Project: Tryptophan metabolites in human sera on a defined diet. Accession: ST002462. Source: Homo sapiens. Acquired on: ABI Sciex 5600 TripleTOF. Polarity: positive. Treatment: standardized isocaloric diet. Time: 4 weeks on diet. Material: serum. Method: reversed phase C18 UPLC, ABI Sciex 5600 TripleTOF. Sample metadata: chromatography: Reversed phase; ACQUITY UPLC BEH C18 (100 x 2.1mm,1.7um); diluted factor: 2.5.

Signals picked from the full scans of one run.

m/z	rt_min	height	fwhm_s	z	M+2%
115.103	16.10	6.8e1	18	-	-
370.355	16.14	5.1e2	60	2	-
293.317	16.14	2.0e2	14	-	-
463.432	16.14	1.6e2	18	-	-
450.420	16.14	1.5e2	74	-	-
363.328	16.14	1.5e2	23	-	-
405.418	16.14	1.2e2	74	-	-
136.074	16.14	1.2e2	41	-	-
461.380	16.14	1.1e2	18	-	-
471.399	16.14	9.1e1	44	-	-
429.312	16.18	3.2e2	7	-	-
355.328	16.18	2.0e2	32	-	-
425.333	16.18	1.8e2	21	-	-
393.376	16.18	1.7e2	69	-	-
143.972	16.18	8.9e1	39	-	-
295.183	16.18	8.2e1	16	-	-
361.324	16.18	7.7e1	14	-	-
332.329	16.18	7.4e1	23	-	-
103.964	16.18	6.7e1	30	-	-
155.121	16.18	5.4e1	16	-	-
193.141	16.18	5.2e1	23	-	-
158.978	16.18	5.1e1	30	-	-
379.326	16.22	4.0e2	12	-	-
382.269	16.22	1.8e2	14	-	-
400.818	16.22	1.4e2	44	-	-
401.313	16.22	1.0e2	21	-	-
445.422	16.22	5.5e1	11	-	-
255.224	16.25	6.5e2	14	-	-
250.205	16.25	6.1e2	11	-	-
266.202	16.25	3.9e2	14	-	-
211.192	16.25	3.4e2	16	-	-
193.178	16.25	3.3e2	9	-	-
175.165	16.25	2.8e2	28	-	-
54.036	16.25	1.2e2	21	-	-
377.361	16.25	9.5e1	25	-	-
371.810	16.25	6.7e1	21	-	-
368.338	16.25	4.9e1	16	-	-
487.356	16.29	1.5e2	30	-	-
365.266	16.29	1.1e2	21	-	-
441.351	16.33	3.7e2	57	-	-
431.331	16.33	2.2e2	16	-	-
431.405	16.33	2.1e2	14	-	-
425.328	16.33	1.3e2	21	-	-
436.391	16.33	1.2e2	30	-	-
214.204	16.33	9.3e1	16	-	-
488.404	16.33	9.1e1	46	-	-
383.363	16.33	7.4e1	14	-	-
267.152	16.33	5.4e1	25	-	-
299.292	16.37	2.1e2	34	-	-
266.283	16.37	1.8e2	18	-	-
247.268	16.37	1.7e2	23	-	-
469.439	16.37	1.0e2	25	-	-
199.189	16.37	8.8e1	32	-	-
489.546	16.37	8.1e1	18	-	-
341.216	16.37	7.7e1	23	-	-
199.113	16.37	7.7e1	23	-	-
235.231	16.37	6.6e1	16	-	-
185.171	16.37	5.7e1	11	-	-
351.218	16.37	5.4e1	28	-	-
333.313	16.41	1.7e2	21	-	-
430.431	16.41	1.7e2	18	-	-
313.272	16.41	1.6e2	18	-	-
239.261	16.41	1.5e2	18	-	-
315.211	16.41	1.2e2	48	-	-
419.402	16.41	1.1e2	16	-	-
421.376	16.41	7.2e1	14	-	-
477.365	16.41	6.0e1	25	-	-
135.129	16.45	5.3e2	12	-	-
124.098	16.45	4.5e2	48	-	-
165.143	16.45	3.2e2	18	-	-
375.333	16.45	2.5e2	11	-	-
147.130	16.45	2.2e2	21	-	-
136.125	16.45	2.2e2	25	-	-
476.446	16.45	1.1e2	9	-	-
249.212	16.45	1.0e2	41	-	-
367.379	16.45	1.0e2	53	-	-
416.830	16.45	9.6e1	21	-	-
84.003	16.45	6.6e1	53	-	-
385.391	16.45	5.7e1	32	-	-
163.127	16.48	6.9e2	7	-	-
435.323	16.48	6.4e2	14	-	-
403.401	16.48	6.0e2	12	1	-
340.323	16.48	5.9e2	14	-	-
238.167	16.48	5.8e2	9	-	-
181.140	16.48	5.5e2	12	-	-
415.327	16.48	2.8e2	21	-	-
396.295	16.48	2.7e2	9	-	-
387.298	16.48	1.8e2	21	-	-
447.435	16.48	1.5e2	21	-	-
394.349	16.48	1.3e2	23	-	-
405.880	16.48	7.8e1	62	-	-
371.203	16.48	5.5e1	30	-	-
496.395	16.52	1.9e2	14	2	-
371.270	16.52	1.3e2	16	-	-
123.109	16.52	1.2e2	62	-	-
126.971	16.52	1.1e2	44	-	-
69.998	16.52	7.5e1	44	-	-
53.847	16.52	6.4e1	44	-	-
115.104	16.52	5.6e1	18	-	-
488.540	16.56	2.5e2	25	-	-
326.342	16.56	2.1e2	7	-	-
364.300	16.56	1.9e2	30	2	-
241.276	16.56	1.5e2	21	-	-
463.391	16.56	1.4e2	44	-	-
433.376	16.56	1.4e2	18	-	-
367.339	16.56	9.8e1	48	-	-
431.363	16.56	9.7e1	16	-	-
322.312	16.56	9.4e1	18	-	-
402.324	16.56	7.7e1	18	-	-
211.191	16.60	6.2e2	9	-	-
209.176	16.60	5.6e2	7	-	-
198.206	16.60	2.7e2	12	-	-
350.337	16.60	2.1e2	16	-	-
311.291	16.60	2.0e2	18	-	-
223.193	16.60	2.0e2	16	-	-
163.164	16.60	2.0e2	9	-	-
95.093	16.60	1.9e2	16	-	-
339.221	16.60	1.5e2	25	-	-
179.160	16.60	1.5e2	11	-	-
341.133	16.60	1.3e2	48	-	-
499.457	16.60	1.2e2	21	-	-
81.076	16.60	1.1e2	76	-	-
485.437	16.60	1.1e2	32	-	-
342.817	16.60	8.2e1	16	-	-
164.160	16.60	7.8e1	28	-	-
92.044	16.60	7.6e1	23	-	-
90.514	16.60	7.1e1	18	-	-
155.122	16.60	7.0e1	18	-	-
269.278	16.60	6.8e1	21	-	-
402.821	16.60	6.7e1	16	-	-
315.288	16.60	6.1e1	51	-	-
213.135	16.60	6.0e1	14	-	-
115.974	16.60	5.5e1	30	-	-
491.427	16.64	5.4e2	21	1	-
360.365	16.64	5.4e2	23	1	-
243.237	16.64	3.0e2	12	-	-
467.429	16.64	2.7e2	21	-	-
405.343	16.64	2.5e2	14	-	-
123.127	16.64	2.0e2	9	-	-
412.829	16.64	1.9e2	41	-	-
327.237	16.64	1.7e2	21	-	-
137.145	16.64	1.6e2	9	-	-
264.298	16.64	1.6e2	44	-	-
447.438	16.64	1.6e2	25	-	-
423.821	16.64	1.2e2	32	-	-
474.374	16.64	1.2e2	16	-	-
485.379	16.64	1.2e2	32	-	-
197.174	16.64	1.1e2	28	-	-
401.353	16.64	9.9e1	16	-	-
350.297	16.64	9.1e1	14	-	-
471.369	16.64	8.9e1	21	-	-
195.142	16.64	7.7e1	11	-	-
368.346	16.64	7.6e1	18	-	-
331.247	16.64	7.0e1	16	-	-
257.203	16.68	6.3e2	7	-	-
474.524	16.68	5.4e2	18	1	-
449.415	16.68	3.8e2	34	-	-
227.224	16.68	2.3e2	9	-	-
421.406	16.68	1.9e2	23	-	-
303.337	16.68	1.8e2	21	-	-
356.282	16.68	1.4e2	11	-	-
188.667	16.68	1.4e2	14	-	-
319.335	16.68	1.4e2	14	-	-
328.270	16.68	9.0e1	21	-	-
399.355	16.71	7.1e2	18	-	-
357.291	16.71	5.1e2	16	2	-
427.295	16.71	3.6e2	11	-	-
482.465	16.71	3.5e2	16	-	-
419.363	16.71	3.0e2	37	-	-
214.203	16.71	2.9e2	11	-	-
236.262	16.71	2.2e2	16	-	-
349.224	16.71	2.0e2	39	-	-
472.506	16.71	1.9e2	9	-	-
283.208	16.71	1.9e2	16	-	-
262.281	16.71	1.8e2	14	-	-
321.317	16.71	1.6e2	18	-	-
393.256	16.71	1.5e2	28	-	-
308.329	16.71	9.3e1	16	-	-
365.274	16.71	8.7e1	14	-	-
226.240	16.71	8.5e1	14	-	-
271.289	16.71	8.2e1	21	-	-
355.153	16.71	5.5e1	11	-	-
366.778	16.75	1.3e2	16	-	-
350.836	16.75	1.2e2	46	-	-
367.278	16.75	1.1e2	11	-	-
313.178	16.75	1.1e2	48	-	-
401.386	16.75	8.9e1	16	-	-
356.837	16.79	3.8e2	41	-	-
389.387	16.79	2.7e2	11	-	-
429.305	16.79	2.1e2	21	-	-
372.363	16.79	1.2e2	34	-	-
254.275	16.79	8.4e1	16	-	-
361.339	16.79	7.0e1	9	-	-
338.311	16.83	1.0e2	28	-	-
334.310	16.87	7.2e2	9	-	-
238.168	16.87	4.4e2	9	-	-
393.375	16.87	1.8e2	34	-	-
305.279	16.87	1.7e2	46	-	-
193.143	16.87	1.5e2	28	-	-
163.129	16.87	1.3e2	9	-	-
